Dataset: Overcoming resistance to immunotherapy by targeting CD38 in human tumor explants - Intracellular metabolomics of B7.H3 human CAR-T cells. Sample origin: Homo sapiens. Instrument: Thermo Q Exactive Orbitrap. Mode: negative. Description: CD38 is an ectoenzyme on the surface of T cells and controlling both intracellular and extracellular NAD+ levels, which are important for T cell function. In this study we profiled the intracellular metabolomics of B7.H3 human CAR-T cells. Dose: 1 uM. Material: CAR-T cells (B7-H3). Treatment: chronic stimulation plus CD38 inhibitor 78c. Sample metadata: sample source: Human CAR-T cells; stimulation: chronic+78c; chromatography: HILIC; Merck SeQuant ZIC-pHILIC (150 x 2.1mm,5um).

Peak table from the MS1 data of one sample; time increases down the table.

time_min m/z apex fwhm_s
5.45 257.030 1.0e6 45
5.45 250.007 9.6e5 13
5.45 165.040 6.4e5 83
5.45 327.984 4.0e5 16
5.45 463.035 3.8e5 35
5.45 218.066 3.4e5 68
5.45 461.073 2.6e5 12
5.45 329.051 2.3e5 52
5.45 164.056 2.2e5 65
5.45 245.010 2.1e5 10
5.45 289.056 2.0e5 57
5.45 346.046 1.8e5 12
5.45 259.056 1.7e5 68
5.47 245.047 8.8e5 10
5.47 136.101 6.7e5 17
5.47 260.048 3.7e5 43
5.47 103.999 3.7e5 196
5.47 199.072 3.6e5 84
5.47 331.030 2.6e5 33
5.47 220.046 2.5e5 52
5.47 357.046 2.4e5 48
5.47 301.037 2.3e5 14
5.47 172.029 1.7e5 7
5.49 231.109 1.8e5 15
5.49 244.050 1.8e5 9
5.49 301.056 1.8e5 63
5.53 463.072 4.2e5 41
5.53 346.058 3.0e5 73
5.55 131.090 7.6e5 15
5.55 162.960 3.6e5 91
5.59 132.056 4.6e5 5
5.59 121.052 3.1e5 5
5.59 228.098 3.0e5 19
5.59 163.062 3.0e5 9
5.71 154.051 3.2e5 65
5.73 293.996 2.2e5 91
5.75 294.993 8.8e5 91
5.75 116.035 3.9e5 17
5.77 144.030 2.8e5 102
5.77 228.931 2.5e5 67
5.78 336.898 2.5e5 97
5.78 300.053 1.7e5 21
5.86 121.052 9.4e5 5
5.86 122.036 7.7e5 5
5.86 132.056 7.2e5 7
5.86 136.051 6.3e5 5
5.86 148.051 6.3e5 5
5.86 145.052 5.7e5 5
5.86 111.020 5.1e5 14
5.86 163.062 5.0e5 5
5.86 134.036 4.6e5 12
5.86 133.052 3.9e5 7
5.86 175.062 3.4e5 7
5.86 108.020 3.1e5 5
5.86 118.041 2.9e5 5
5.86 91.030 2.7e5 12
5.86 152.046 2.3e5 12
5.86 149.047 1.9e5 9
5.86 171.041 1.8e5 15
5.86 178.062 1.7e5 9
5.92 198.040 6.6e5 68
5.92 206.066 5.0e5 35
5.92 131.090 4.4e5 19
6.00 267.073 1.1e6 20
6.02 344.975 2.0e5 54
6.17 338.044 2.9e5 34
6.17 390.067 2.1e5 30
6.19 112.988 5.7e5 12
6.19 177.040 2.4e5 23
6.19 277.056 1.9e5 34
6.21 187.041 4.5e5 23
6.21 289.037 3.8e5 19
6.23 71.014 5.8e5 54
6.23 185.009 2.0e5 57
6.25 190.035 6.5e5 41
6.27 161.009 5.0e5 46
6.29 172.025 8.5e5 36
6.29 226.996 8.0e5 32
6.29 203.082 8.0e5 20
6.29 347.025 7.0e5 30
6.29 391.032 3.6e5 28
6.29 192.023 2.9e5 32
6.29 135.029 2.5e5 34
6.29 390.981 2.2e5 40
6.29 381.031 2.2e5 33
6.31 355.051 2.5e5 34
6.31 319.030 2.0e5 43
6.33 383.046 7.3e5 28
6.33 102.019 2.2e5 36
6.35 364.052 1.1e6 29
6.35 201.088 7.8e5 16
6.35 301.020 7.1e5 39
6.35 112.988 6.5e5 23
6.35 320.062 3.7e5 30
6.35 100.004 2.1e5 120
6.37 142.998 1.5e6 26
6.37 99.009 1.3e6 40
6.37 148.043 4.7e5 20
6.37 209.030 2.4e5 29
6.39 204.970 2.0e5 66
6.41 302.051 2.8e5 34
6.45 236.060 1.9e5 16
6.74 101.024 7.6e5 41
6.76 254.015 1.1e6 28
6.78 340.924 3.4e5 40
6.82 155.001 1.3e6 77
6.86 236.004 2.4e5 28
6.86 181.009 2.4e5 28
6.90 107.036 6.4e5 5
6.90 246.981 2.3e5 34
6.90 132.056 1.8e5 4
6.92 99.006 5.4e5 56
6.92 367.040 2.0e5 41
6.92 174.992 1.8e5 27
6.93 255.012 2.0e5 25
6.95 257.986 3.1e5 15
6.97 213.088 1.1e6 12
6.97 307.066 7.5e5 12
6.97 135.056 5.1e5 5
6.97 411.040 2.0e5 9
6.99 231.978 7.3e5 14
6.99 201.025 7.1e5 19
6.99 320.062 6.0e5 8
6.99 302.051 4.1e5 21
6.99 285.072 3.9e5 13
6.99 279.059 3.0e5 5
6.99 217.002 2.4e5 15
6.99 324.033 2.4e5 6
6.99 125.900 1.8e5 29
7.01 243.061 1.0e6 9
7.01 127.003 7.1e5 13
7.01 134.049 6.0e5 7
7.01 338.099 5.3e5 8
7.01 150.017 4.4e5 8
7.01 264.096 2.4e5 8
7.01 363.020 2.2e5 14
7.01 463.084 1.8e5 9
7.01 451.072 1.8e5 16
7.01 435.077 1.7e5 10
7.03 201.088 1.5e6 9
7.03 547.151 1.1e6 6
7.03 117.019 9.2e5 10
7.03 271.056 5.0e5 7
7.03 202.072 4.5e5 8
7.03 369.007 4.5e5 12
7.03 529.141 4.4e5 5
7.03 126.019 4.3e5 22
7.03 170.009 4.1e5 15
7.03 139.051 3.3e5 22
7.03 343.028 3.2e5 5
7.03 387.056 3.1e5 9
7.03 301.056 3.0e5 10
7.03 125.035 2.9e5 8
7.03 469.070 2.9e5 5
7.03 116.035 2.9e5 34
7.03 517.141 2.7e5 5
7.03 154.051 2.5e5 12
7.03 172.061 2.4e5 9
7.03 337.066 2.3e5 10
7.03 350.035 2.2e5 6
7.03 445.074 2.2e5 7
7.03 270.073 2.2e5 6
7.03 569.135 2.1e5 5
7.03 218.066 2.1e5 8
7.03 315.071 1.9e5 10
7.03 344.025 1.9e5 5
7.03 424.096 1.8e5 5
7.03 298.056 1.8e5 9
7.03 313.067 1.8e5 10
7.03 550.139 1.8e5 6
7.05 274.056 1.3e6 24
7.05 182.093 1.0e6 7
7.05 329.051 8.9e5 10
7.05 88.988 8.7e5 17
7.05 311.051 8.5e5 7
7.05 254.078 8.3e5 8
7.05 156.030 8.1e5 8
7.05 417.067 7.8e5 9
7.05 251.003 6.3e5 8
7.05 152.035 5.9e5 8
7.05 214.035 5.8e5 7
7.05 389.072 5.5e5 10
7.05 114.019 5.4e5 19
7.05 198.040 5.1e5 13
7.05 83.014 4.8e5 12
7.05 203.019 4.8e5 9
7.05 377.072 4.5e5 12
7.05 213.040 4.2e5 12
7.05 221.066 3.9e5 10
7.05 227.067 3.9e5 8
7.05 140.035 3.7e5 12
7.05 303.052 3.6e5 6
7.05 144.030 3.6e5 16
7.05 73.029 3.5e5 13
7.05 170.993 3.5e5 12
7.05 328.067 3.5e5 8
7.05 212.056 3.4e5 15
7.05 167.046 3.2e5 9
7.05 177.040 2.9e5 16
7.05 194.991 2.7e5 28
7.05 235.045 2.6e5 12
7.05 141.006 2.5e5 5
7.05 184.061 2.3e5 8
7.05 272.040 2.1e5 16
7.05 377.035 2.1e5 6
7.05 395.073 1.9e5 13
7.05 357.046 1.7e5 19
7.05 310.056 1.7e5 7
7.05 250.007 1.7e5 5
7.07 127.003 1.5e6 13
7.07 255.061 1.5e6 13
7.07 317.051 1.2e6 13
7.07 331.066 1.0e6 15
7.07 465.099 1.0e6 7
7.07 140.986 9.2e5 7
7.07 137.035 8.0e5 27
7.07 285.024 7.8e5 9
7.07 351.104 6.8e5 12
7.07 286.056 6.3e5 8
7.07 247.045 4.4e5 16
7.07 270.101 4.4e5 63
7.07 154.998 4.3e5 10
7.07 181.061 3.3e5 10
7.07 125.024 3.0e5 75
7.07 347.042 2.8e5 7
7.07 164.059 2.7e5 6
7.07 163.051 2.7e5 10
7.07 170.045 2.6e5 12
7.07 385.088 2.4e5 12
7.07 373.040 2.4e5 8
7.07 361.040 2.3e5 8
7.07 373.022 2.0e5 5
7.07 313.056 2.0e5 9
7.07 271.045 2.0e5 9
7.07 412.099 2.0e5 10
7.07 200.056 1.9e5 15
7.07 196.025 1.8e5 28
7.07 277.044 1.8e5 12
7.07 220.082 1.8e5 10
7.07 267.061 1.8e5 9
7.07 347.061 1.8e5 19
7.07 384.104 1.8e5 12
7.07 326.088 1.7e5 6
7.07 155.035 1.7e5 9
7.07 131.034 1.7e5 8
7.07 269.077 1.7e5 9
7.09 142.998 1.6e6 12
7.09 139.999 1.3e6 9
7.09 199.024 8.7e5 9
7.09 124.991 4.9e5 6
7.09 211.024 4.4e5 16
7.09 244.046 3.6e5 16
7.09 210.040 3.0e5 17
7.09 333.046 2.8e5 10
7.09 227.019 2.8e5 15
7.09 256.046 2.8e5 16
7.09 265.045 2.5e5 13
7.09 199.072 2.1e5 28
7.09 230.030 2.0e5 7
7.09 240.051 2.0e5 17
7.09 179.046 1.8e5 47
7.09 124.040 1.7e5 13
7.09 254.030 1.7e5 23
7.09 300.035 1.7e5 15
7.11 383.046 1.1e6 23
7.11 154.014 1.1e6 13
7.11 155.046 7.9e5 12
7.11 171.066 4.8e5 12
7.11 110.024 4.5e5 14
7.11 381.030 4.3e5 12
7.11 273.024 3.8e5 10
7.11 124.004 3.8e5 10
7.11 231.031 2.7e5 6
7.11 128.983 1.9e5 10
7.13 339.056 6.4e5 13
7.13 239.019 4.0e5 41
7.13 207.050 2.7e5 25
7.13 349.040 2.4e5 9
7.15 254.015 1.3e6 12
7.15 158.014 7.2e5 7
7.15 205.035 6.7e5 10
7.15 293.051 6.2e5 17
7.15 223.045 5.2e5 10
7.15 330.063 5.0e5 13
7.15 229.035 4.8e5 21
7.15 197.056 4.7e5 15
7.15 98.024 3.9e5 29
7.15 143.035 3.8e5 15
7.15 211.072 3.2e5 14
7.15 327.019 2.2e5 10
7.15 161.045 2.1e5 16
7.15 178.982 1.9e5 7
7.15 303.071 1.7e5 14
7.17 289.056 7.9e5 14
7.17 364.051 3.8e5 8
7.17 121.082 3.5e5 10
7.17 292.067 2.8e5 15
7.19 182.009 1.3e6 10
7.19 245.030 8.1e5 17
7.19 425.083 4.5e5 12
7.19 202.052 1.8e5 7
7.21 249.061 1.4e6 42
7.21 301.067 1.3e6 12
7.21 319.067 1.2e6 14
7.21 217.035 9.0e5 17
7.21 169.061 6.6e5 13
7.21 215.067 5.2e5 12
7.21 71.014 4.8e5 32
7.21 241.035 3.3e5 38
7.21 323.049 3.3e5 10
7.21 353.036 2.0e5 9
7.21 241.046 2.0e5 13
7.22 197.045 2.8e5 10
7.22 226.996 2.1e5 32
7.22 168.030 1.8e5 38
7.24 151.026 9.0e5 9
7.24 126.905 7.6e5 8
7.24 439.089 2.3e5 15
7.24 282.084 2.3e5 14
7.26 103.003 7.6e5 39
7.26 263.040 7.6e5 27
7.26 222.024 2.3e5 13
7.28 300.001 1.8e5 14
7.30 284.041 7.3e5 14
7.30 113.995 6.2e5 10
7.30 187.097 5.6e5 16
7.30 318.063 3.6e5 12
7.30 145.050 3.0e5 13
7.30 425.057 2.9e5 12
7.30 176.020 2.9e5 49
7.30 125.900 1.8e5 15
7.32 130.998 4.0e5 17
7.32 391.088 2.6e5 34
7.32 88.040 1.9e5 19
7.32 390.036 1.7e5 10
7.34 85.029 6.2e5 30
7.34 391.032 5.9e5 10
7.34 100.040 3.3e5 34
7.34 162.960 3.1e5 45
7.34 104.035 2.7e5 16
7.34 213.051 2.1e5 13
7.36 293.996 7.0e5 10
7.36 361.077 4.8e5 30
7.36 203.056 4.8e5 16
7.36 227.067 4.4e5 13
7.36 371.062 2.3e5 30
7.36 243.014 2.0e5 28
7.38 371.974 6.5e5 15
7.38 123.902 6.0e5 109
7.38 183.041 5.1e5 60
7.38 105.936 2.0e5 65
7.38 298.913 1.9e5 66
7.38 228.931 1.8e5 22
7.40 303.035 1.1e6 34
7.40 447.089 5.3e5 13
7.40 201.004 5.0e5 15
7.40 173.957 2.8e5 74
7.40 450.947 2.7e5 17
7.40 455.074 2.4e5 12
7.40 119.066 2.3e5 14
7.40 174.954 1.8e5 74
7.46 228.051 8.3e5 14
7.46 287.040 8.0e5 21
7.46 181.061 3.8e5 15
7.46 139.999 2.9e5 10
7.46 182.045 2.9e5 43
7.46 219.050 2.0e5 34
7.46 122.967 1.9e5 68
7.46 359.035 1.7e5 9
7.48 277.044 3.3e5 13
7.50 379.122 3.8e5 16
7.50 225.051 3.5e5 15
7.50 125.900 2.2e5 15
7.50 111.056 2.0e5 59
7.50 373.077 2.0e5 25
7.50 569.106 1.8e5 8
7.50 157.050 1.7e5 36
7.51 461.073 8.4e5 22
7.51 359.061 6.9e5 19
7.51 525.116 6.9e5 9
7.51 152.083 5.8e5 15
7.51 575.106 4.8e5 10
7.51 265.056 4.6e5 17
7.51 258.061 2.2e5 30
7.51 784.152 2.0e5 16
7.51 524.119 1.8e5 8
7.53 349.077 2.4e5 43
7.53 460.077 2.2e5 20
7.53 261.046 1.7e5 21
7.55 150.067 8.9e5 15
7.55 159.029 3.1e5 14
7.55 180.077 2.4e5 16
7.55 134.072 2.0e5 13
7.55 116.959 1.9e5 78
7.55 433.078 1.7e5 17
7.57 443.012 1.5e6 21
7.57 182.093 1.2e6 15
7.57 531.115 1.1e6 13
7.57 141.019 8.1e5 47
7.57 154.947 7.0e5 79
